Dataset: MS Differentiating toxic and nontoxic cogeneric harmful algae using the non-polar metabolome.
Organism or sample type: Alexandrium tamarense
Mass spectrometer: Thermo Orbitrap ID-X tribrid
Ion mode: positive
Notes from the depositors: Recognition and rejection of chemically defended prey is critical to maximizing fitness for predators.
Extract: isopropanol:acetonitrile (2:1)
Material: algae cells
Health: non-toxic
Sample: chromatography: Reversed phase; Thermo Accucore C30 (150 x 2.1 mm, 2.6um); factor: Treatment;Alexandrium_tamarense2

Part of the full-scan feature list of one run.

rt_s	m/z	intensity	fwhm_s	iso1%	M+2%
456	898.750	2.3e6	3	71	-
456	848.734	2.1e6	4	-	-
456	1663.382	2.0e6	3	99	87
456	896.770	1.5e6	3	-	-
456	1618.322	9.8e5	3	95	70
456	931.758	9.3e5	11	-	-
456	495.441	8.9e5	3	-	-
456	812.734	8.8e5	4	-	-
456	1638.370	8.7e5	2	-	-
456	1669.340	7.8e5	2	59	83
456	1026.812	7.6e5	9	-	-
456	930.775	5.6e5	6	-	-
456	954.755	3.0e6	6	61	23
456	828.708	2.9e6	4	46	-
456	868.739	2.9e6	2	83	27
456	726.661	2.3e6	4	45	-
456	752.677	2.0e6	4	60	-
456	1108.854	1.1e6	4	79	-
456	796.739	6.8e5	3	-	-
456	882.755	6.8e5	4	-	-
456	861.637	5.9e5	3	-	-
457	1433.153	2.4e6	4	93	53
457	995.788	1.9e6	5	38	-
457	866.781	1.8e6	5	51	-
457	813.737	7.3e5	6	-	-
457	1407.138	6.7e5	3	112	-
457	822.755	6.2e5	3	-	-
457	900.744	2.7e6	4	71	-
457	948.801	1.6e6	4	-	-
457	1520.093	1.1e6	4	90	56
457	1459.169	1.1e6	5	126	59
457	915.812	7.7e5	7	-	-
458	736.718	3.7e6	4	52	16
458	920.771	2.9e6	4	93	-
458	823.823	2.9e6	3	45	-
458	965.827	1.3e6	4	-	-
458	900.802	1.2e6	5	-	-
458	837.839	1.8e6	4	66	-
458	1741.426	1.7e6	11	-	-
458	1873.435	5.6e5	3	-	-
459	1817.460	3.6e6	3	115	81
459	1767.444	3.3e6	3	131	-
459	1843.475	2.6e6	3	100	95
459	996.801	2.0e6	4	-	-
459	1893.491	1.9e6	3	95	72
459	1867.476	1.8e6	3	131	97
459	1489.216	1.4e6	4	114	66
459	1020.802	1.2e6	5	-	-
459	1515.231	1.1e6	3	98	48
459	1822.415	6.6e5	3	144	-
459	947.710	5.1e6	4	80	29
459	1052.864	4.8e6	3	74	37
459	1070.817	4.7e6	3	95	39
459	973.725	2.7e6	4	66	-
459	997.805	2.1e6	4	73	-
459	1496.093	1.9e6	4	111	63
459	1132.854	1.4e6	8	-	-
459	910.807	1.4e6	3	55	-
459	949.805	1.2e6	4	-	-
459	1455.032	1.1e6	4	77	84
459	1024.833	8.1e5	6	-	-
459	1772.399	7.8e5	4	152	-
459	934.786	5.7e5	4	94	-
460	1458.077	1.7e6	4	93	48
460	493.408	5.5e5	7	-	-
461	778.692	2.2e6	4	53	-
461	1484.093	1.1e6	4	82	55
461	934.807	8.0e5	3	62	-
461	812.713	6.5e5	3	-	-
461	848.771	6.3e5	4	-	-
461	1747.387	6.0e5	7	-	-
461	846.735	5.9e5	6	-	-
461	1697.372	5.9e5	4	-	-
461	847.679	3.1e6	7	63	18
461	854.723	2.9e6	9	53	-
461	1498.410	2.7e6	4	129	-
461	1120.833	1.7e6	4	76	35
461	772.649	1.5e6	4	51	-
461	1692.413	1.1e6	10	-	-
462	845.733	3.4e6	7	15	-
462	821.663	3.1e6	3	68	-
462	874.749	7.7e5	3	81	-
462	876.857	6.4e5	2	-	-
462	1572.124	2.4e6	3	96	51
462	1642.401	2.3e6	6	-	-
462	788.749	1.5e6	4	65	-
462	1615.382	1.4e6	2	118	65
462	1546.108	9.9e5	3	85	44
462	872.770	8.7e5	6	85	-
462	1459.031	6.4e5	4	123	-
462	1111.873	6.3e5	12	-	-
462	984.823	5.9e5	7	-	-
462	889.870	5.9e5	4	-	-
462	1749.402	5.6e5	2	-	-
463	1743.444	3.4e6	3	105	54
463	1667.413	3.0e6	3	116	61
463	896.770	2.9e6	6	-	-
463	897.774	2.8e6	5	-	-
463	1693.426	1.8e6	4	110	67
463	1133.857	1.2e6	6	-	-
463	1038.885	1.2e6	4	87	-
463	1774.414	6.7e5	3	137	-
463	1717.429	3.2e6	4	107	106
463	1793.457	1.7e6	10	103	-
463	925.716	1.4e6	7	-	-
463	1797.482	1.3e6	4	80	-
463	875.701	8.2e5	2	-	-
463	753.619	6.4e5	2	-	-
463	1722.382	5.7e5	9	109	-
464	752.692	1.4e6	4	50	-
464	1824.431	1.0e6	6	138	94
464	665.587	7.5e5	4	-	-
464	682.613	6.0e5	3	-	-
464	902.760	4.8e6	4	67	21
464	1028.864	4.1e6	5	71	-
464	947.779	3.1e6	4	48	-
464	974.817	2.7e6	5	65	-
464	1643.404	1.5e6	6	-	-
464	973.805	1.3e6	6	-	-
464	940.797	1.3e6	4	95	-
464	955.842	9.9e5	7	-	-
464	798.718	8.3e5	4	-	-
464	959.781	7.5e5	6	76	-
464	824.734	6.3e5	5	-	-
464	973.840	6.3e5	5	-	-
464	766.708	5.7e5	3	-	-
464	961.805	5.7e5	6	-	-
465	1845.491	5.2e6	4	132	86
465	1919.506	4.5e6	3	115	106
465	1895.506	3.9e6	4	186	-
465	1945.522	2.4e6	3	143	84
465	1641.397	2.3e6	6	-	-
465	804.708	1.7e6	6	72	-
465	1591.382	1.0e6	4	108	-
465	972.838	6.2e5	4	-	-
466	924.713	4.3e6	7	-	-
466	173.448	1.9e6	6	-	-
466	999.741	1.4e6	7	75	-
466	1874.447	9.9e5	4	104	79
466	573.488	9.1e5	4	55	-
466	623.503	7.5e5	4	-	-
466	810.755	4.9e6	5	73	16
466	824.771	2.9e6	4	62	-
466	896.761	2.0e6	4	-	-
466	1024.833	1.7e6	4	70	-
466	1016.855	1.7e6	6	-	-
466	1022.817	1.5e6	4	72	-
466	949.726	1.5e6	8	56	-
466	850.786	1.2e6	4	69	-
466	1030.871	1.2e6	6	-	-
466	894.812	1.2e6	5	85	-
466	956.771	1.2e6	6	63	-
466	1446.077	1.1e6	4	89	-
466	1436.161	8.7e5	2	-	-
466	982.786	8.3e5	6	-	-
467	1078.880	4.6e6	4	77	30
467	836.770	2.5e6	6	67	-
467	880.739	1.8e6	10	68	-
467	998.809	1.1e6	3	-	-
467	745.632	1.0e6	6	51	-
467	1001.836	1.0e6	5	-	-
467	1110.870	9.8e5	8	-	-
467	672.596	9.8e5	3	-	-
467	986.817	1.2e6	4	81	-
467	673.599	7.2e5	2	-	-
467	698.666	6.9e5	3	-	-
468	1134.870	3.9e6	7	88	-
468	1694.432	2.6e6	3	-	-
468	1698.382	8.3e5	3	64	-
468	875.701	7.0e5	5	-	-
468	1774.415	5.5e5	2	-	-
468	1573.430	3.0e6	4	116	102
468	1644.416	1.7e6	3	47	-
468	1038.884	8.5e5	3	-	-
468	762.734	8.2e5	4	-	-
468	848.770	7.8e5	4	57	-
468	1567.381	6.1e5	5	-	-
468	1749.404	6.0e5	3	-	-
468	904.739	5.8e5	6	-	-
469	1572.429	1.8e6	4	-	-
469	882.750	7.8e5	5	-	-
469	747.608	7.2e5	4	-	-
469	926.817	4.8e6	4	62	23
469	847.679	3.4e6	4	50	18
469	797.663	3.2e6	4	59	14
469	492.405	1.6e6	7	36	-
469	1498.109	1.6e6	6	83	58
469	821.742	1.3e6	3	-	-
469	871.758	9.6e5	3	-	-
469	1617.397	9.3e5	3	110	-
469	898.786	8.2e5	3	-	-
469	1022.890	5.8e5	3	68	-
470	478.389	3.8e6	8	34	-
470	1046.817	8.8e5	7	81	34
470	1165.841	6.4e5	3	-	-
470	1090.880	5.5e5	4	70	-
471	928.775	4.0e6	3	64	22
471	1160.885	2.7e6	7	79	-
471	458.420	6.6e5	7	-	-
471	946.787	2.2e6	3	-	-
